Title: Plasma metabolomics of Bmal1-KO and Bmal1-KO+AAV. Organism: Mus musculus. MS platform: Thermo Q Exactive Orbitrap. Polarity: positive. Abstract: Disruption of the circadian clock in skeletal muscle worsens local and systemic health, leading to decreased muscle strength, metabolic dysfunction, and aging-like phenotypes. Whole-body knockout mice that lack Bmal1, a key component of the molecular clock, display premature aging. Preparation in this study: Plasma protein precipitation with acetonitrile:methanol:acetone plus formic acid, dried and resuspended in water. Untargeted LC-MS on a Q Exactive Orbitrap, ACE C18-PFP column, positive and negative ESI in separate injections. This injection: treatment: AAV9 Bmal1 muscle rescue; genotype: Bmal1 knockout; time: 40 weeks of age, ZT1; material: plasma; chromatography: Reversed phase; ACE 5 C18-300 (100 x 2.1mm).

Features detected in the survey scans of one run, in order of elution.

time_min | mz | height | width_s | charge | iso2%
0.67 | 538.875 | 1.8e5 | 1 | - | -
0.67 | 386.923 | 1.7e5 | 1 | 1 | 32
0.67 | 486.864 | 1.6e5 | 1 | - | -
0.67 | 454.911 | 1.1e5 | 1 | - | -
0.67 | 154.980 | 3.0e5 | 2 | - | -
0.67 | 606.862 | 1.7e5 | 1 | - | -
0.67 | 742.838 | 1.4e5 | 1 | - | -
0.67 | 674.849 | 1.4e5 | 1 | - | -
0.67 | 554.851 | 1.2e5 | 1 | - | -
0.67 | 158.040 | 1.1e5 | 3 | - | -
0.67 | 690.825 | 1.1e5 | 1 | - | -
0.67 | 340.931 | 1.0e6 | 2 | 1 | 14
0.67 | 408.918 | 1.0e6 | 2 | 1 | 16
0.67 | 440.868 | 6.5e5 | 2 | 1 | 16
0.67 | 492.882 | 6.1e5 | 2 | - | -
0.67 | 560.868 | 4.9e5 | 2 | 1 | -
0.67 | 476.905 | 4.9e5 | 2 | 1 | 18
0.67 | 372.881 | 4.3e5 | 2 | - | -
0.67 | 628.856 | 4.3e5 | 2 | 1 | 15
0.67 | 544.892 | 3.8e5 | 2 | 1 | 18
0.67 | 612.880 | 2.9e5 | 2 | - | -
0.67 | 680.868 | 2.5e5 | 2 | 1 | -
0.67 | 748.855 | 2.2e5 | 2 | - | -
0.67 | 236.907 | 1.8e5 | 2 | - | -
0.67 | 816.843 | 1.3e5 | 2 | - | -
0.67 | 884.829 | 1.2e5 | 2 | - | -
0.68 | 696.843 | 3.7e5 | 2 | 1 | -
0.68 | 508.856 | 3.3e5 | 2 | - | -
0.68 | 764.830 | 3.0e5 | 2 | 1 | 14
0.68 | 832.818 | 2.3e5 | 2 | - | -
0.68 | 644.830 | 2.3e5 | 2 | - | -
0.68 | 237.146 | 1.2e5 | 4 | - | -
0.68 | 82.027 | 1.2e5 | 4 | - | -
0.68 | 576.843 | 2.1e5 | 2 | - | -
0.68 | 456.842 | 1.6e5 | 2 | - | -
0.69 | 320.868 | 2.5e5 | 2 | - | -
0.69 | 712.817 | 2.3e5 | 2 | - | -
0.69 | 780.805 | 1.7e5 | 2 | 1 | -
0.69 | 900.804 | 1.6e5 | 2 | - | -
0.69 | 239.161 | 2.4e5 | 5 | - | -
0.69 | 181.083 | 1.2e5 | 4 | - | -
0.69 | 838.837 | 8.3e5 | 2 | 1 | -
0.69 | 906.824 | 4.3e5 | 2 | - | -
0.69 | 676.854 | 1.6e5 | 2 | - | -
0.69 | 848.793 | 1.4e5 | 2 | - | -
0.69 | 744.843 | 1.4e5 | 2 | - | -
0.69 | 393.081 | 1.3e5 | 3 | 1 | -
0.69 | 854.810 | 9.4e5 | 2 | 1 | 12
0.69 | 922.798 | 5.5e5 | 2 | 1 | 11
0.69 | 974.811 | 2.0e5 | 2 | - | -
0.69 | 658.835 | 2.0e5 | 1 | 1 | -
0.69 | 710.850 | 1.7e5 | 1 | - | -
0.69 | 794.810 | 1.7e5 | 1 | 1 | -
0.69 | 954.745 | 1.5e5 | 1 | - | -
0.69 | 684.845 | 1.4e5 | 1 | - | -
0.69 | 768.807 | 1.2e5 | 1 | 1 | -
0.69 | 820.815 | 1.1e5 | 1 | - | -
0.70 | 666.822 | 1.0e6 | 2 | 1 | 14
0.70 | 410.847 | 8.7e5 | 1 | 1 | -
0.70 | 802.797 | 8.2e5 | 1 | 1 | 18
0.70 | 870.785 | 5.7e5 | 1 | 1 | 23
0.70 | 546.824 | 4.9e5 | 2 | - | -
0.70 | 342.860 | 4.8e5 | 1 | - | -
0.70 | 750.784 | 3.6e5 | 1 | - | -
0.70 | 938.773 | 3.4e5 | 1 | 1 | -
0.70 | 818.770 | 2.8e5 | 1 | 1 | -
0.70 | 990.786 | 2.5e5 | 1 | - | -
0.70 | 886.758 | 2.5e5 | 1 | 1 | -
0.70 | 752.835 | 2.0e5 | 1 | - | -
0.70 | 700.815 | 1.3e5 | 1 | 1 | -
0.70 | 126.921 | 1.3e5 | 2 | - | -
0.70 | 836.797 | 1.1e5 | 1 | - | -
0.70 | 616.855 | 1.1e5 | 1 | - | -
0.70 | 478.836 | 8.9e5 | 2 | 1 | -
0.70 | 206.885 | 5.6e5 | 2 | - | -
0.70 | 141.088 | 4.5e5 | 5 | - | -
0.70 | 682.798 | 3.7e5 | 2 | 1 | 54
0.70 | 290.846 | 2.0e5 | 1 | - | -
0.70 | 165.088 | 1.7e5 | 7 | - | -
0.70 | 912.767 | 1.6e5 | 1 | - | -
0.70 | 413.265 | 1.6e5 | 5 | 1 | -
0.70 | 896.792 | 1.3e5 | 1 | - | -
0.70 | 179.104 | 1.1e5 | 4 | - | -
0.70 | 708.806 | 6.6e5 | 1 | 1 | 42
0.70 | 624.845 | 5.7e5 | 1 | 1 | -
0.70 | 640.819 | 5.4e5 | 1 | - | -
0.70 | 692.832 | 5.2e5 | 1 | - | -
0.70 | 724.782 | 4.6e5 | 1 | - | -
0.70 | 614.811 | 4.3e5 | 2 | - | -
0.70 | 776.793 | 4.1e5 | 1 | 1 | -
0.70 | 760.819 | 3.6e5 | 1 | 1 | -
0.70 | 792.768 | 3.4e5 | 1 | - | -
0.70 | 574.830 | 3.2e5 | 1 | - | -
0.70 | 844.782 | 2.9e5 | 1 | - | -
0.70 | 828.806 | 2.4e5 | 1 | - | -
0.70 | 642.816 | 2.3e5 | 1 | - | -
0.70 | 164.930 | 2.1e5 | 1 | - | -
0.70 | 834.749 | 1.9e5 | 1 | - | -
0.70 | 151.073 | 1.5e5 | 4 | - | -
0.70 | 180.903 | 1.4e5 | 2 | - | -
